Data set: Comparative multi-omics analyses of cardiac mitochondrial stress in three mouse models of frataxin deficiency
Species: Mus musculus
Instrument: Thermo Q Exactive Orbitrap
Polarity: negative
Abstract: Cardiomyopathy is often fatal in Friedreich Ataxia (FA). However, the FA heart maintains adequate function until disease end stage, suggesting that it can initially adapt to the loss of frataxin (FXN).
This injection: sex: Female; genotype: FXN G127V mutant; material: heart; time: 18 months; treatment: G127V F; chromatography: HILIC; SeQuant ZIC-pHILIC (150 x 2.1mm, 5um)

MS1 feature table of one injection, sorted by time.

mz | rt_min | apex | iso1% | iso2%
94.925 | 9.16 | 3.0e4 | - | -
150.042 | 9.16 | 2.4e4 | - | -
169.050 | 9.16 | 2.2e4 | - | -
109.008 | 9.16 | 1.9e4 | - | -
166.062 | 9.16 | 1.9e4 | - | -
447.034 | 9.16 | 1.9e4 | - | -
163.051 | 9.16 | 1.8e4 | - | -
128.040 | 9.16 | 1.7e4 | - | -
219.992 | 9.16 | 1.6e4 | - | -
258.984 | 9.18 | 2.8e4 | - | -
305.023 | 9.18 | 2.8e4 | - | -
350.947 | 9.18 | 1.6e4 | - | -
425.040 | 9.18 | 1.5e4 | - | -
263.013 | 9.18 | 1.2e4 | - | -
158.046 | 9.20 | 7.6e4 | - | -
121.944 | 9.20 | 3.8e4 | - | -
177.048 | 9.20 | 2.1e4 | - | -
356.964 | 9.20 | 2.0e4 | - | -
143.054 | 9.20 | 1.8e4 | - | -
132.038 | 9.20 | 1.8e4 | - | -
156.050 | 9.20 | 1.7e4 | - | -
153.067 | 9.20 | 1.6e4 | - | -
168.078 | 9.22 | 8.7e4 | - | -
157.062 | 9.22 | 6.2e4 | - | -
206.994 | 9.22 | 2.0e4 | - | -
200.056 | 9.22 | 1.4e4 | - | -
193.013 | 9.25 | 5.4e4 | - | -
182.950 | 9.25 | 2.4e4 | - | -
146.063 | 9.25 | 2.4e4 | - | -
188.035 | 9.25 | 1.5e4 | - | -
89.002 | 9.27 | 7.5e4 | - | -
220.032 | 9.27 | 5.3e4 | - | -
209.969 | 9.27 | 3.8e4 | - | -
317.018 | 9.27 | 2.7e4 | - | -
181.009 | 9.27 | 2.3e4 | - | -
201.088 | 9.27 | 1.9e4 | - | -
154.993 | 9.27 | 1.6e4 | - | -
244.985 | 9.27 | 1.4e4 | - | -
199.097 | 9.27 | 1.4e4 | - | -
149.988 | 9.29 | 4.0e4 | - | -
216.992 | 9.29 | 2.5e4 | - | -
108.996 | 9.29 | 2.3e4 | - | -
292.031 | 9.29 | 1.9e4 | - | -
204.000 | 9.29 | 1.9e4 | - | -
217.020 | 9.29 | 1.8e4 | - | -
195.010 | 9.29 | 1.8e4 | - | -
211.036 | 9.29 | 1.7e4 | - | -
114.031 | 9.31 | 1.2e5 | - | -
171.066 | 9.31 | 9.1e4 | - | -
214.996 | 9.31 | 5.8e4 | - | -
158.034 | 9.31 | 3.1e4 | - | -
381.051 | 9.31 | 2.5e4 | - | -
337.063 | 9.31 | 2.2e4 | - | -
103.015 | 9.31 | 2.0e4 | - | -
202.083 | 9.31 | 2.0e4 | - | -
127.076 | 9.31 | 2.0e4 | - | -
205.025 | 9.31 | 1.4e4 | - | -
92.034 | 9.31 | 1.3e4 | - | -
173.093 | 9.33 | 9.8e4 | - | -
190.072 | 9.33 | 6.4e4 | - | -
135.031 | 9.33 | 4.0e4 | - | -
140.010 | 9.33 | 2.5e4 | - | -
121.004 | 9.33 | 2.2e4 | - | -
116.043 | 9.33 | 1.9e4 | - | -
153.056 | 9.33 | 1.9e4 | - | -
109.001 | 9.33 | 1.9e4 | - | -
239.040 | 9.35 | 1.2e5 | - | -
89.047 | 9.35 | 6.9e4 | - | -
397.029 | 9.35 | 4.5e4 | - | -
315.026 | 9.35 | 3.7e4 | - | -
97.004 | 9.35 | 3.6e4 | - | -
242.014 | 9.35 | 2.9e4 | - | -
202.029 | 9.35 | 2.9e4 | - | -
232.998 | 9.35 | 1.8e4 | - | -
137.967 | 9.35 | 1.6e4 | - | -
128.018 | 9.35 | 1.4e4 | - | -
89.140 | 9.35 | 1.3e4 | - | -
157.026 | 9.37 | 5.2e4 | - | -
321.043 | 9.37 | 4.2e4 | - | -
234.135 | 9.37 | 2.9e4 | - | -
299.048 | 9.37 | 2.2e4 | - | -
88.910 | 9.37 | 1.6e4 | - | -
246.981 | 9.37 | 1.5e4 | - | -
276.958 | 9.37 | 1.4e4 | - | -
159.041 | 9.39 | 2.7e4 | - | -
148.023 | 9.39 | 1.7e4 | - | -
334.970 | 9.39 | 1.6e4 | - | -
173.057 | 9.41 | 3.3e4 | - | -
479.031 | 9.41 | 1.7e4 | - | -
115.023 | 9.41 | 1.5e4 | - | -
417.571 | 9.41 | 1.5e4 | - | -
187.072 | 9.41 | 1.3e4 | - | -
220.082 | 9.41 | 1.3e4 | - | -
318.096 | 9.44 | 3.0e4 | - | -
241.093 | 9.44 | 2.8e4 | - | -
316.116 | 9.44 | 2.1e4 | - | -
301.980 | 9.44 | 1.8e4 | - | -
420.144 | 9.44 | 1.7e4 | - | -
171.077 | 9.44 | 1.6e4 | - | -
175.051 | 9.44 | 1.4e4 | - | -
244.067 | 9.46 | 1.4e5 | - | -
282.119 | 9.46 | 2.7e4 | - | -
125.900 | 9.46 | 2.4e4 | - | -
168.033 | 9.46 | 2.0e4 | - | -
296.998 | 9.46 | 1.8e4 | - | -
89.046 | 9.48 | 5.2e4 | - | -
137.940 | 9.48 | 1.5e4 | - | -
144.992 | 9.48 | 1.4e4 | - | -
245.043 | 9.48 | 1.3e4 | - | -
143.991 | 9.50 | 5.7e4 | - | -
219.977 | 9.50 | 4.7e4 | - | -
383.114 | 9.50 | 2.6e4 | - | -
263.012 | 9.50 | 1.5e4 | - | -
118.030 | 9.50 | 1.3e4 | - | -
164.994 | 9.52 | 3.0e4 | - | -
197.045 | 9.52 | 1.3e4 | - | -
150.001 | 9.54 | 4.9e4 | - | -
204.030 | 9.54 | 2.1e4 | - | -
345.115 | 9.54 | 2.0e4 | - | -
204.087 | 9.54 | 2.0e4 | - | -
128.040 | 9.54 | 1.7e4 | - | -
107.025 | 9.54 | 1.4e4 | - | -
136.891 | 9.56 | 3.2e4 | - | -
175.072 | 9.56 | 2.1e4 | - | -
209.066 | 9.56 | 1.5e4 | - | -
168.041 | 9.56 | 1.5e4 | - | -
447.034 | 9.56 | 1.4e4 | - | -
94.981 | 9.59 | 2.5e4 | - | -
115.023 | 9.59 | 1.7e4 | - | -
135.056 | 9.59 | 1.5e4 | - | -
170.833 | 9.59 | 1.4e4 | - | -
193.062 | 9.59 | 1.4e4 | - | -
272.062 | 9.59 | 1.3e4 | - | -
115.059 | 9.59 | 1.3e4 | - | -
235.953 | 9.61 | 2.7e4 | - | -
109.008 | 9.61 | 2.3e4 | - | -
89.034 | 9.61 | 2.2e4 | - | -
322.028 | 9.61 | 1.7e4 | - | -
277.048 | 9.61 | 1.5e4 | - | -
246.041 | 9.63 | 3.3e4 | - | -
253.069 | 9.63 | 2.8e4 | - | -
181.009 | 9.63 | 2.3e4 | - | -
144.981 | 9.63 | 1.7e4 | - | -
166.034 | 9.63 | 1.5e4 | - | -
236.992 | 9.63 | 1.4e4 | - | -
116.928 | 9.65 | 9.2e4 | - | -
302.073 | 9.67 | 3.2e4 | - | -
806.130 | 9.67 | 3.1e4 | - | -
254.062 | 9.67 | 2.0e4 | - | -
178.972 | 9.67 | 1.7e4 | - | -
72.009 | 9.67 | 1.5e4 | - | -
134.895 | 9.69 | 1.0e5 | - | -
275.054 | 9.69 | 3.7e4 | - | -
181.051 | 9.69 | 1.7e4 | - | -
106.041 | 9.69 | 1.5e4 | - | -
391.571 | 9.71 | 3.4e4 | - | -
199.097 | 9.71 | 1.7e4 | - | -
357.079 | 9.71 | 1.6e4 | - | -
197.057 | 9.71 | 1.5e4 | - | -
192.023 | 9.74 | 5.3e4 | - | -
112.987 | 9.74 | 2.7e4 | - | -
370.068 | 9.74 | 2.1e4 | - | -
149.036 | 9.74 | 1.8e4 | - | -
284.267 | 9.74 | 1.7e4 | - | -
188.021 | 9.76 | 1.4e5 | - | -
89.022 | 9.76 | 1.2e5 | - | -
294.069 | 9.76 | 4.8e4 | - | -
177.032 | 9.76 | 2.9e4 | - | -
344.102 | 9.76 | 2.8e4 | - | -
212.053 | 9.76 | 2.6e4 | - | -
270.065 | 9.76 | 2.2e4 | - | -
177.034 | 9.76 | 2.0e4 | - | -
144.045 | 9.76 | 1.8e4 | - | -
215.039 | 9.78 | 1.4e5 | - | -
187.097 | 9.78 | 1.2e5 | - | -
274.177 | 9.78 | 1.0e5 | - | -
366.109 | 9.78 | 4.8e4 | - | -
190.018 | 9.78 | 3.5e4 | - | -
166.014 | 9.78 | 3.3e4 | - | -
319.091 | 9.78 | 3.2e4 | - | -
454.240 | 9.78 | 2.6e4 | - | -
114.002 | 9.78 | 2.0e4 | - | -
175.051 | 9.78 | 1.6e4 | - | -
228.030 | 9.78 | 1.6e4 | - | -
173.056 | 9.78 | 1.5e4 | - | -
436.165 | 9.80 | 4.6e4 | - | -
285.076 | 9.80 | 4.0e4 | - | -
343.122 | 9.80 | 3.4e4 | - | -
540.216 | 9.80 | 2.9e4 | - | -
211.084 | 9.80 | 2.4e4 | - | -
308.116 | 9.80 | 2.1e4 | - | -
419.178 | 9.80 | 1.8e4 | - | -
120.035 | 9.80 | 1.5e4 | - | -
130.042 | 9.82 | 6.1e4 | - | -
89.021 | 9.82 | 4.9e4 | - | -
192.051 | 9.82 | 4.6e4 | - | -
144.038 | 9.82 | 2.0e4 | - | -
109.008 | 9.82 | 1.9e4 | - | -
211.039 | 9.84 | 1.5e5 | - | -
302.101 | 9.84 | 6.6e4 | - | -
